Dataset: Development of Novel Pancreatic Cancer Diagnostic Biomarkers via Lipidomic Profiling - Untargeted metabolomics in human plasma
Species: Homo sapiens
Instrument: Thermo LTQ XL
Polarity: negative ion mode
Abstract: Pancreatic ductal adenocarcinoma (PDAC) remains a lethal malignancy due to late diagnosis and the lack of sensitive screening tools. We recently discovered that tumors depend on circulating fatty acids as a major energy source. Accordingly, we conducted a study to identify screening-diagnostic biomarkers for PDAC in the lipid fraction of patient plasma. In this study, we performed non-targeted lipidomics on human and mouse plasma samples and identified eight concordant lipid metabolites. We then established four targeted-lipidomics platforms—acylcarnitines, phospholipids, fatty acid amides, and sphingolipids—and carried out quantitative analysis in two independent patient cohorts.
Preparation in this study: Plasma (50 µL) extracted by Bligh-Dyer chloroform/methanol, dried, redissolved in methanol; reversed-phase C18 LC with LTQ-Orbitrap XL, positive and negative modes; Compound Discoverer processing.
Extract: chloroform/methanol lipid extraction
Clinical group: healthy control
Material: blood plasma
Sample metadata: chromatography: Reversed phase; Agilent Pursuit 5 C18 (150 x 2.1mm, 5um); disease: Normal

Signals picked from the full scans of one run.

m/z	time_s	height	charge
775.6	458	6.9e4	1
778.6	462	1.8e4	-
878.6	463	2.1e4	-
804.6	468	1.1e5	1
855.6	476	2.7e4	-
854.6	479	5.2e4	-
313.3	480	1.4e4	-
327.3	480	1.3e4	-
250.1	483	1.2e5	1
830.6	487	9.1e4	1
173.1	494	7.8e4	-
243.2	495	3.4e4	-
201.1	498	4.6e4	-
173.1	498	9.6e4	-
243.2	498	3.6e4	-
215.2	498	3.5e4	-
243.2	502	4.5e4	-
215.2	502	4.5e4	-
327.3	502	2.7e4	-
750.5	506	2.4e4	-
856.6	514	2.4e4	-
201.1	516	5.4e4	-
215.2	517	4.2e4	-
229.2	520	6.1e4	-
243.2	520	4.7e4	-
145.1	520	4.5e4	-
159.1	520	4.5e4	-
341.3	520	2.2e4	-
173.1	521	1.2e5	-
187.1	521	7.3e4	-
215.2	521	5.0e4	-
181.0	521	3.2e4	-
138.0	521	3.0e4	-
103.0	521	2.7e4	-
293.2	521	2.5e4	-
201.1	522	6.1e4	-
131.1	523	2.5e4	-
803.6	533	4.7e4	1
829.6	533	2.3e4	-
239.1	541	1.8e4	-
832.6	542	3.2e4	-
251.1	542	1.5e4	-
855.7	547	2.8e4	-
91.0	552	2.1e4	-
173.1	555	1.0e5	-
201.1	555	4.8e4	-
243.2	559	4.2e4	-
173.1	561	1.1e5	-
243.2	561	5.2e4	-
175.0	561	2.1e4	-
215.2	562	4.2e4	-
215.2	568	4.6e4	-
201.1	573	6.2e4	-
257.2	573	5.2e4	-
243.2	573	5.2e4	-
285.2	573	3.8e4	-
299.3	573	3.7e4	-
327.3	573	2.8e4	-
293.2	574	2.7e4	-
201.1	578	6.2e4	-
215.2	578	4.5e4	-
187.1	580	3.9e4	-
215.2	586	4.0e4	-
243.2	590	4.8e4	-
215.2	590	4.3e4	-
215.2	599	4.2e4	-
201.1	600	5.2e4	-
243.2	600	4.7e4	-
181.0	604	6.3e4	-
113.0	605	3.4e5	-
103.0	605	5.6e4	-
249.0	605	4.7e4	-
130.0	605	4.2e4	-
139.0	609	2.8e4	-
175.0	612	3.4e4	-
201.1	614	5.2e4	-
243.2	614	4.2e4	-
131.1	615	1.9e4	-
169.0	619	2.1e4	-
831.7	620	3.0e4	-
239.1	620	1.4e4	-
832.7	623	1.4e4	-
857.7	624	4.9e4	1
131.1	633	1.9e4	-
341.3	635	1.8e4	-
173.1	636	1.1e5	-
243.2	636	4.9e4	-
215.2	636	4.3e4	-
327.3	636	2.3e4	-
159.1	645	3.8e4	-
243.2	646	4.1e4	-
215.2	646	3.7e4	-
139.0	646	2.0e4	-
169.0	646	2.0e4	-
692.6	652	3.7e4	-
656.6	652	3.1e4	-
666.6	652	2.7e4	-
682.6	653	3.9e4	1
201.1	660	5.0e4	-
157.0	662	2.1e4	-
327.3	663	2.0e4	-
243.2	670	3.9e4	-
157.0	671	2.3e4	-
243.2	679	4.3e4	-
201.1	679	5.5e4	-
229.2	680	6.6e4	-
327.3	680	2.6e4	-
293.2	680	2.6e4	-
215.2	683	4.4e4	-
201.1	684	5.5e4	-
201.1	691	5.0e4	-
187.1	691	4.1e4	-
201.1	701	5.0e4	-
670.6	710	4.5e4	-
105.0	716	2.8e4	-
130.0	724	7.0e4	-
238.9	724	2.9e4	-
201.1	735	5.2e4	-
139.0	736	3.7e4	-
169.0	736	2.2e4	-
243.2	738	4.5e4	-
293.2	738	2.7e4	-
285.2	741	3.9e4	-
201.1	743	6.1e4	-
215.2	744	4.6e4	-
243.2	747	5.4e4	-
271.2	747	4.1e4	-
243.2	751	5.1e4	-
341.3	753	2.3e4	-
201.1	754	5.6e4	-
257.2	754	4.9e4	-
299.3	754	3.7e4	-
313.3	754	3.1e4	-
327.3	754	2.8e4	-
201.1	757	5.5e4	-
243.2	760	4.8e4	-
215.2	767	4.6e4	-
169.0	781	2.2e4	-
684.6	782	1.1e5	1
694.6	782	5.4e4	1
711.6	782	3.0e4	-
187.1	787	3.9e4	-
170.9	787	2.4e4	-
243.2	791	3.5e4	-
227.0	794	2.6e4	-
243.2	797	3.4e4	-
187.1	803	4.8e4	-
159.1	811	2.5e4	-
187.1	813	4.8e4	-
159.1	823	2.7e4	-
169.0	824	2.3e4	-
187.1	834	4.9e4	-
243.2	834	3.7e4	-
313.3	834	2.5e4	-
243.2	852	3.9e4	-
159.1	852	2.6e4	-
313.3	852	2.2e4	-
243.2	862	4.2e4	-
139.0	862	3.5e4	-
243.2	872	3.7e4	-
316.9	872	2.3e4	-
243.2	885	3.4e4	-
169.0	894	2.0e4	-
243.2	911	3.1e4	-
316.9	911	2.3e4	-
169.0	915	2.1e4	-
243.1	922	3.4e4	-
243.2	929	3.7e4	-
227.0	929	3.1e4	-
316.9	929	2.5e4	-
243.2	934	4.0e4	-
243.2	944	3.7e4	-
313.3	963	2.1e4	-
169.0	967	2.1e4	-
187.1	979	5.1e4	-
243.2	979	4.0e4	-
299.3	979	3.1e4	-
159.1	979	2.9e4	-
316.9	979	2.5e4	-
313.3	986	2.5e4	-
121.9	1027	2.2e4	-
147.0	1029	1.2e5	-
94.9	1029	2.5e4	-
119.9	1030	6.1e4	-
62.0	1033	2.2e4	-
92.9	1034	2.4e4	-
238.9	1045	1.0e5	-
316.9	1045	8.7e4	-
249.0	1046	2.1e5	-
306.9	1046	5.9e4	-
170.9	1046	5.8e4	-
362.9	1046	5.1e4	-
310.9	1047	8.0e4	-
295.0	1048	8.2e4	-
227.0	1049	2.2e5	-
216.9	1050	1.2e5	-
161.0	1050	6.5e4	-
159.0	1051	3.9e5	-
288.9	1051	1.5e5	-
148.9	1051	1.4e5	-
